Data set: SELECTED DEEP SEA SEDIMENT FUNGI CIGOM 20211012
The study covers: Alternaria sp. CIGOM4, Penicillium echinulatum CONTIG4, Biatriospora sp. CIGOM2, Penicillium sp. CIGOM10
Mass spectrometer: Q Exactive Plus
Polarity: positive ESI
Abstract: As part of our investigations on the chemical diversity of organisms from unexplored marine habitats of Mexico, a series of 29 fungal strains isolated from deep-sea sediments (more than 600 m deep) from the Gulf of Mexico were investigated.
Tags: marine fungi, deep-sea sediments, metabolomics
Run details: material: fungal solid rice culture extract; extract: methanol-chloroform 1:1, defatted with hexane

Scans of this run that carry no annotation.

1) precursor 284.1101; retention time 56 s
|m/z|relative abundance|
|:---|:---|
|241.123|12|
|240.120|100|
|212.125|10|
|197.114|11|
|155.031|52|
|95.086|4|
|89.060|5|

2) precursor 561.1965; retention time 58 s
|m/z|relative abundance|
|:---|:---|
|275.099|8|
|274.096|100|
|256.085|72|
|249.101|31|
|246.101|14|
|231.090|52|
|230.070|66|
|228.090|15|
|213.079|8|
|212.059|56|
|205.075|16|
|202.075|10|
|187.064|17|
|184.064|7|
|169.053|8|
|119.002|11|
|100.991|9|
|99.044|10|

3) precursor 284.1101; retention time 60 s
|m/z|relative abundance|
|:---|:---|
|241.123|11|
|240.120|100|
|234.065|5|
|216.054|8|
|212.125|11|
|206.070|7|
|197.115|11|
|156.035|3|
|155.031|51|

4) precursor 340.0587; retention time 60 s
|m/z|relative abundance|
|:---|:---|
|245.058|13|
|230.011|7|
|227.047|5|
|204.031|9|
|200.055|5|
|199.053|53|
|194.079|8|
|187.023|4|
|186.021|46|
|176.037|45|
|171.978|12|
|168.063|16|
|164.093|15|
|159.029|5|
|158.026|100|
|130.086|6|
|113.964|7|
|70.066|5|

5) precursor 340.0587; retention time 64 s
|m/z|relative abundance|
|:---|:---|
|245.058|14|
|236.089|6|
|230.010|5|
|227.048|5|
|204.031|7|
|199.053|50|
|195.081|5|
|194.079|57|
|186.021|40|
|176.037|45|
|171.977|9|
|169.066|7|
|168.063|100|
|164.094|8|
|159.029|4|
|158.026|80|
|113.964|5|
|70.066|5|

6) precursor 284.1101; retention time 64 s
|m/z|relative abundance|
|:---|:---|
|241.124|12|
|240.120|100|
|234.065|9|
|224.079|6|
|216.054|20|
|212.126|11|
|206.070|14|
|198.043|6|
|197.115|11|
|188.060|4|
|155.031|53|
|89.060|3|
|60.057|4|

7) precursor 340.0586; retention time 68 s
|m/z|relative abundance|
|:---|:---|
|280.115|5|
|245.058|7|
|236.089|6|
|230.010|4|
|204.032|5|
|199.053|28|
|195.082|5|
|194.079|57|
|186.021|23|
|176.037|24|
|171.977|6|
|169.066|6|
|168.063|100|
|159.029|4|
|158.026|52|
|70.066|4|
|60.062|3|

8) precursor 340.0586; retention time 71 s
|m/z|relative abundance|
|:---|:---|
|280.114|4|
|245.058|6|
|236.090|7|
|204.032|3|
|199.052|23|
|195.082|4|
|194.079|49|
|186.021|21|
|176.037|18|
|171.977|4|
|169.066|6|
|168.063|100|
|158.026|36|
|113.964|3|
|112.076|4|
|108.042|4|
|70.066|4|

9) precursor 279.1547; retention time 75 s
|m/z|relative abundance|
|:---|:---|
|258.091|5|
|156.110|10|
|155.106|100|
|113.060|3|
|99.044|45|
|73.029|3|

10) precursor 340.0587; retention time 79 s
|m/z|relative abundance|
|:---|:---|
|321.206|6|
|280.115|5|
|245.058|12|
|236.089|7|
|230.012|6|
|204.031|8|
|199.053|44|
|194.079|49|
|187.064|5|
|186.021|39|
|176.037|41|
|171.978|9|
|169.066|7|
|168.063|100|
|158.026|64|
|113.964|6|
|86.097|4|
|70.066|5|

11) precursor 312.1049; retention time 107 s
|m/z|relative abundance|
|:---|:---|
|269.118|11|
|268.115|100|
|240.120|24|
|232.049|8|
|225.110|8|
|223.094|9|
|214.038|5|
|198.112|4|
|194.078|21|
|184.030|6|
|183.026|76|
|153.016|4|
|142.055|4|
|141.052|88|

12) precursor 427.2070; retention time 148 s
|m/z|relative abundance|
|:---|:---|
|215.110|11|
|214.107|99|
|184.097|5|
|173.100|8|
|172.097|100|

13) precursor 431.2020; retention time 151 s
|m/z|relative abundance|
|:---|:---|
|215.111|11|
|214.107|82|
|173.100|9|
|172.097|100|
|85.065|3|

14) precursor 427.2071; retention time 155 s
|m/z|relative abundance|
|:---|:---|
|280.115|3|
|215.111|13|
|214.107|99|
|173.101|7|
|172.097|100|
|168.063|4|

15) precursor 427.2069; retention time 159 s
|m/z|relative abundance|
|:---|:---|
|215.110|8|
|214.107|94|
|202.107|5|
|184.097|12|
|173.100|9|
|172.097|100|

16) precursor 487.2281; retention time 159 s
|m/z|relative abundance|
|:---|:---|
|244.117|12|
|226.107|35|
|214.107|12|
|203.111|10|
|202.107|100|
|196.097|6|
|184.096|8|
|172.097|20|
|154.086|6|

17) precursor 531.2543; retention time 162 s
|m/z|relative abundance|
|:---|:---|
|300.143|4|
|240.122|7|
|215.111|9|
|214.107|89|
|196.096|6|
|173.100|6|
|172.097|100|
|154.086|3|
|105.001|6|
|87.045|18|
|86.097|3|
|73.029|9|

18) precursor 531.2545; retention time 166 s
|m/z|relative abundance|
|:---|:---|
|300.142|3|
|240.123|10|
|215.111|10|
|214.107|92|
|196.097|3|
|173.100|7|
|172.097|100|
|105.001|14|
|87.045|20|
|73.029|10|
|60.082|6|
|60.079|5|
|57.071|7|

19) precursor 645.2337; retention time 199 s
|m/z|relative abundance|
|:---|:---|
|449.132|12|
|448.128|51|
|393.068|19|
|392.066|100|
|336.004|4|
|201.112|3|

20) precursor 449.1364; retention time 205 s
|m/z|relative abundance|
|:---|:---|
|449.136|37|
|432.129|7|
|431.126|28|
|413.115|6|
|407.126|6|
|394.071|4|
|393.069|22|
|392.066|100|
|389.114|5|
|378.136|4|
|374.055|5|
|345.016|4|
|337.120|4|
|336.052|8|
|336.003|13|
|198.112|5|
|180.102|5|

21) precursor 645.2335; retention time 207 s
|m/z|relative abundance|
|:---|:---|
|449.131|14|
|448.128|58|
|393.069|18|
|392.066|100|
|390.071|3|
|336.003|3|

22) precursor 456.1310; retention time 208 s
|m/z|relative abundance|
|:---|:---|
|456.131|6|
|400.068|4|
|290.038|4|
|288.040|13|
|280.042|23|
|279.048|12|
|278.044|100|
|260.033|11|
|243.142|4|
|242.138|27|
|230.969|4|
|222.972|9|
|220.974|39|
|214.107|4|
|202.963|4|
|198.112|4|
|172.097|13|
|87.044|6|

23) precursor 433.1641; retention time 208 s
|m/z|relative abundance|
|:---|:---|
|433.164|54|
|290.091|19|
|273.083|10|
|272.080|100|
|255.073|5|
|254.069|41|
|236.058|8|

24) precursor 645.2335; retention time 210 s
|m/z|relative abundance|
|:---|:---|
|449.131|12|
|448.128|53|
|393.069|18|
|392.066|100|
|336.002|3|

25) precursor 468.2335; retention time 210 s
|m/z|relative abundance|
|:---|:---|
|409.215|21|
|408.212|100|
|255.133|14|
|237.123|4|
|225.123|4|
|215.128|4|
|215.110|5|
|214.107|50|
|213.123|33|
|195.112|9|
|173.100|4|
|172.097|51|
|156.102|4|

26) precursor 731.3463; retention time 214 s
|m/z|relative abundance|
|:---|:---|
|378.171|17|
|377.168|100|
|359.157|9|
|294.094|8|
|277.087|5|
|276.083|38|
|275.100|11|
|232.094|3|
|209.098|8|
|208.094|88|
|192.063|23|
|124.073|7|

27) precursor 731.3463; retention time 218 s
|m/z|relative abundance|
|:---|:---|
|448.127|5|
|392.063|5|
|378.171|18|
|377.167|99|
|376.191|5|
|375.187|12|
|359.157|10|
|294.095|9|
|277.087|4|
|276.083|40|
|275.101|10|
|274.104|15|
|232.094|4|
|209.098|8|
|208.094|100|
|192.063|25|
|124.073|9|
|96.863|3|

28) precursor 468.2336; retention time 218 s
|m/z|relative abundance|
|:---|:---|
|409.215|20|
|408.212|100|
|366.202|4|
|255.133|4|
|237.123|5|
|215.110|4|
|214.107|41|
|213.123|19|
|195.112|12|
|173.100|3|
|172.097|33|
|156.102|7|

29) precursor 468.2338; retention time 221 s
|m/z|relative abundance|
|:---|:---|
|409.216|19|
|408.212|100|
|366.200|4|
|255.133|6|
|237.123|5|
|215.110|4|
|214.107|44|
|213.123|25|
|195.113|11|
|173.100|3|
|172.097|37|
|156.102|7|
|60.008|4|

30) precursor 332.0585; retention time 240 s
|m/z|relative abundance|
|:---|:---|
|332.058|12|
|316.045|3|
|315.051|16|
|314.047|100|
|86.097|3|
|73.029|11|
|57.071|6|

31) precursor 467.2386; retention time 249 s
|m/z|relative abundance|
|:---|:---|
|426.230|9|
|425.228|36|
|407.217|5|
|339.191|13|
|258.133|11|
|255.142|14|
|254.138|100|
|214.107|9|
|210.112|4|
|172.097|16|
|168.102|6|
|87.045|8|

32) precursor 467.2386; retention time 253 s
|m/z|relative abundance|
|:---|:---|
|426.231|13|
|425.228|52|
|407.216|7|
|340.194|7|
|339.191|33|
|321.180|7|
|300.145|4|
|259.136|7|
|258.133|52|
|255.142|16|
|254.138|100|
|252.122|4|
|240.122|4|
|214.107|9|
|210.112|4|
|172.097|29|
|168.101|8|
|87.045|13|

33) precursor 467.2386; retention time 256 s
|m/z|relative abundance|
|:---|:---|
|426.231|13|
|425.228|60|
|407.217|10|
|340.195|12|
|339.191|56|
|321.180|9|
|300.145|6|
|259.137|11|
|258.133|100|
|255.141|10|
|254.138|78|
|252.122|7|
|240.123|9|
|214.107|11|
|210.111|4|
|172.097|31|
|168.102|6|
|87.044|16|

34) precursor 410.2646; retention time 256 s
|m/z|relative abundance|
|:---|:---|
|351.190|3|
|285.144|18|
|279.170|10|
|268.117|27|
|252.178|15|
|251.175|100|
|250.107|3|
|237.159|19|
|236.091|18|
|214.107|3|
|206.154|8|
|172.096|3|
|57.071|5|

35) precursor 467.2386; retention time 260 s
|m/z|relative abundance|
|:---|:---|
|426.231|8|
|425.228|40|
|407.218|4|
|339.191|11|
|258.133|9|
|255.142|15|
|254.138|100|
|214.107|10|
|210.112|4|
|172.097|17|
|168.102|6|
|121.032|3|
|87.045|10|
|73.029|4|
|72.081|5|

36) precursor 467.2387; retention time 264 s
|m/z|relative abundance|
|:---|:---|
|426.231|8|
|425.228|36|
|407.217|4|
|339.191|5|
|255.142|13|
|254.138|100|
|214.107|7|
|210.112|3|
|172.097|12|
|168.102|5|
|87.045|8|

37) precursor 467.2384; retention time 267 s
|m/z|relative abundance|
|:---|:---|
|426.230|10|
|425.228|38|
|407.216|4|
|339.191|5|
|255.141|13|
|254.138|100|
|214.107|8|
|172.096|11|
|168.102|6|
|87.045|8|

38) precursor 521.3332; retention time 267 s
|m/z|relative abundance|
|:---|:---|
|392.254|9|
|294.189|7|
|293.185|50|
|280.173|9|
|279.170|61|
|266.194|13|
|265.191|80|
|252.178|12|
|251.175|75|
|230.138|5|
|131.090|6|
|130.086|100|
|70.066|13|

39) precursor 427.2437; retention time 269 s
|m/z|relative abundance|
|:---|:---|
|211.116|8|
|210.112|71|
|202.143|5|
|198.112|12|
|168.065|10|
|155.106|10|
|155.053|6|
|154.050|100|
|99.044|4|
|98.097|5|
|86.097|8|

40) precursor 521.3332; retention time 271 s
|m/z|relative abundance|
|:---|:---|
|392.254|9|
|294.189|12|
|293.185|71|
|280.173|9|
|279.170|51|
|266.194|13|
|265.191|100|
|252.177|8|
|251.175|63|
|131.090|4|
|130.086|96|
|70.066|16|

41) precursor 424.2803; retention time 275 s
|m/z|relative abundance|
|:---|:---|
|293.185|5|
|279.170|9|
|266.194|10|
|265.191|64|
|252.178|15|
|251.175|100|
|220.169|4|
|206.154|7|

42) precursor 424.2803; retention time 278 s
|m/z|relative abundance|
|:---|:---|
|424.282|3|
|293.185|6|
|279.170|8|
|266.194|13|
|265.191|77|
|252.178|14|
|251.175|100|
|220.169|3|
|206.153|6|

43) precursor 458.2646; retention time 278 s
|m/z|relative abundance|
|:---|:---|
|327.170|4|
|300.178|18|
|299.175|100|
|285.159|5|
|282.148|4|
|254.154|3|
|252.178|3|
|251.175|20|

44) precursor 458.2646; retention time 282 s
|m/z|relative abundance|
|:---|:---|
|327.170|5|
|300.178|18|
|299.175|100|
|285.159|13|
|282.148|4|
|254.154|4|
|251.175|11|
|146.117|10|
|128.107|5|

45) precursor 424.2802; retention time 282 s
|m/z|relative abundance|
|:---|:---|
|293.185|6|
|279.170|7|
|266.194|16|
|265.191|100|
|252.178|10|
|251.175|78|
|240.967|3|
|206.154|4|

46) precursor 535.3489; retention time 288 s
|m/z|relative abundance|
|:---|:---|
|406.269|4|
|294.189|10|
|293.185|63|
|266.194|16|
|265.191|100|
|131.090|4|
|130.086|53|
|70.066|9|

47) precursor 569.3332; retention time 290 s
|m/z|relative abundance|
|:---|:---|
|328.173|10|
|327.170|47|
|300.178|19|
|299.175|100|
|265.191|3|
|198.112|4|
|131.090|3|
|130.086|55|
|70.066|9|

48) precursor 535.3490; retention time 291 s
|m/z|relative abundance|
|:---|:---|
|406.270|5|
|392.067|5|
|294.189|11|
|293.185|70|
|266.194|16|
|265.191|100|
|131.090|3|
|130.086|64|
|70.066|10|

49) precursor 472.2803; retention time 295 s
|m/z|relative abundance|
|:---|:---|
|300.178|7|
|299.175|41|
|293.185|3|
|266.194|16|
|265.191|100|
|220.169|8|

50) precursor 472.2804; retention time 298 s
|m/z|relative abundance|
|:---|:---|
|327.170|4|
|300.178|19|
|299.175|100|
|282.148|4|
|266.194|3|
|265.191|21|
|254.154|3|

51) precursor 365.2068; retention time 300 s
|m/z|relative abundance|
|:---|:---|
|199.116|11|
|198.112|100|
|168.102|22|

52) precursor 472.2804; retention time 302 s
|m/z|relative abundance|
|:---|:---|
|327.170|4|
|300.178|19|
|299.175|100|
|282.148|4|
|266.194|4|
|265.191|27|

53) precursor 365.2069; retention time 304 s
|m/z|relative abundance|
|:---|:---|
|199.116|10|
|198.112|100|
|168.102|21|

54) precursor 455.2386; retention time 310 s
|m/z|relative abundance|
|:---|:---|
|230.138|20|
|211.116|8|
|210.112|69|
|174.076|4|
|168.065|11|
|155.053|7|
|154.050|100|
|73.029|7|

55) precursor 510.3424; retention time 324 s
|m/z|relative abundance|
|:---|:---|
|351.227|16|
|337.211|5|
|295.144|5|
|247.144|9|
|219.149|5|
|215.111|10|
|214.107|100|
|198.112|5|
|197.100|4|
|196.097|34|
|178.086|8|
|172.097|39|
|168.102|4|
|137.059|4|
|120.081|7|
|86.097|5|
|81.070|4|
|72.082|4|

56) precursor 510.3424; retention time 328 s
|m/z|relative abundance|
|:---|:---|
|215.111|10|
|214.107|100|
|198.112|6|
|196.096|16|
|178.086|4|
|173.100|4|
|172.097|63|
|168.102|4|
|156.102|3|
|95.086|3|
|86.097|5|

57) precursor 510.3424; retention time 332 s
|m/z|relative abundance|
|:---|:---|
|248.088|3|
|215.110|11|
|214.107|100|
|198.112|6|
|196.096|16|
|178.086|5|
|173.100|6|
|172.096|81|
|168.102|3|
|132.102|4|
|86.097|7|
|81.070|4|

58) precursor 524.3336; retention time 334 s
|m/z|relative abundance|
|:---|:---|
|524.332|32|
|379.222|7|
|352.230|21|
|351.227|100|
|307.201|6|
|220.169|7|
|198.112|6|
|172.096|3|
|86.097|3|

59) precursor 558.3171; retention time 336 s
|m/z|relative abundance|
|:---|:---|
|558.317|19|
|413.207|6|
|386.215|23|
|385.212|100|
|379.222|3|
|352.230|12|
|351.227|51|
|341.185|6|
|307.202|4|
|299.174|3|
|220.169|4|
|106.073|13|
|105.070|45|

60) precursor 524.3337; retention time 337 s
|m/z|relative abundance|
|:---|:---|
|524.333|23|
|379.222|8|
|352.230|19|
|351.227|100|
|307.198|6|
|293.211|7|
|220.169|5|
|198.112|6|
|86.097|4|

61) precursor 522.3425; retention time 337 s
|m/z|relative abundance|
|:---|:---|
|522.342|7|
|490.316|10|
|472.303|4|
|379.221|8|
|351.227|100|
|307.230|10|
|307.200|4|
|294.214|6|
|293.211|26|
|275.200|6|
|266.174|3|
|248.164|11|
|220.169|4|
|198.112|10|
|177.127|6|
|172.097|4|
|151.112|9|
|99.081|7|

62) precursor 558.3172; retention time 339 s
|m/z|relative abundance|
|:---|:---|
|558.317|13|
|413.207|8|
|386.215|22|
|385.211|100|
|352.230|6|
|351.227|30|
|341.185|7|
|106.073|5|
|105.070|19|

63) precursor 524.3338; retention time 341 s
|m/z|relative abundance|
|:---|:---|
|524.333|19|
|379.222|9|
|352.230|20|
|351.227|100|
|320.226|3|
|319.224|4|
|307.197|5|
|293.211|7|
|275.200|4|
|228.123|10|
|210.112|7|
|198.112|7|
|127.075|3|

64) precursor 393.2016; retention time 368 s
|m/z|relative abundance|
|:---|:---|
|211.116|6|
|210.112|48|
|197.100|10|
|196.097|100|
|168.102|8|
|168.065|7|
|155.053|6|
|154.050|78|

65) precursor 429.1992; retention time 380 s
|m/z|relative abundance|
|:---|:---|
|429.198|11|
|256.170|3|
|233.097|11|
|232.094|100|
|210.112|4|
|176.032|31|
|154.050|6|

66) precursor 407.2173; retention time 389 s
|m/z|relative abundance|
|:---|:---|
|211.115|8|
|210.112|64|
|168.065|11|
|155.053|7|
|154.050|100|

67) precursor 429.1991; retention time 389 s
|m/z|relative abundance|
|:---|:---|
|429.199|6|
|233.098|12|
|232.094|100|
|210.112|4|
|176.032|29|
|154.050|6|

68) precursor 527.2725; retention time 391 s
|m/z|relative abundance|
|:---|:---|
|315.176|17|
|314.172|100|
|293.193|5|
|292.190|31|
|236.089|9|

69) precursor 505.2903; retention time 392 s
|m/z|relative abundance|
|:---|:---|
|293.193|18|
|292.190|100|
|236.128|7|
|210.112|12|
|198.112|11|
|154.050|6|
|95.086|4|

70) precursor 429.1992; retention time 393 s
|m/z|relative abundance|
|:---|:---|
|429.199|5|
|233.098|12|
|232.094|100|
|210.112|5|
|176.032|31|
|154.050|5|
|105.070|7|

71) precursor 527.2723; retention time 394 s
|m/z|relative abundance|
|:---|:---|
|450.322|4|
|432.310|6|
|315.176|16|
|314.172|100|
|293.191|4|
|292.190|29|
|236.089|8|
|214.107|7|
|198.112|4|
|196.097|4|
|172.097|5|
|95.086|4|
|86.097|6|
|81.070|3|

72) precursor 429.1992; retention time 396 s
|m/z|relative abundance|
|:---|:---|
|429.200|5|
|233.097|12|
|232.094|100|
|210.112|5|
|176.032|30|
|154.050|7|
|109.101|3|
|105.070|4|
|99.081|3|
|95.086|5|
|81.070|5|
|73.029|8|

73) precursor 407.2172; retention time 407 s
|m/z|relative abundance|
|:---|:---|
|211.116|7|
|210.112|64|
|168.065|11|
|155.053|7|
|154.050|100|
|146.117|4|

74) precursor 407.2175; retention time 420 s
|m/z|relative abundance|
|:---|:---|
|211.115|6|
|210.112|64|
|168.065|10|
|155.053|7|
|154.050|100|
|146.117|3|
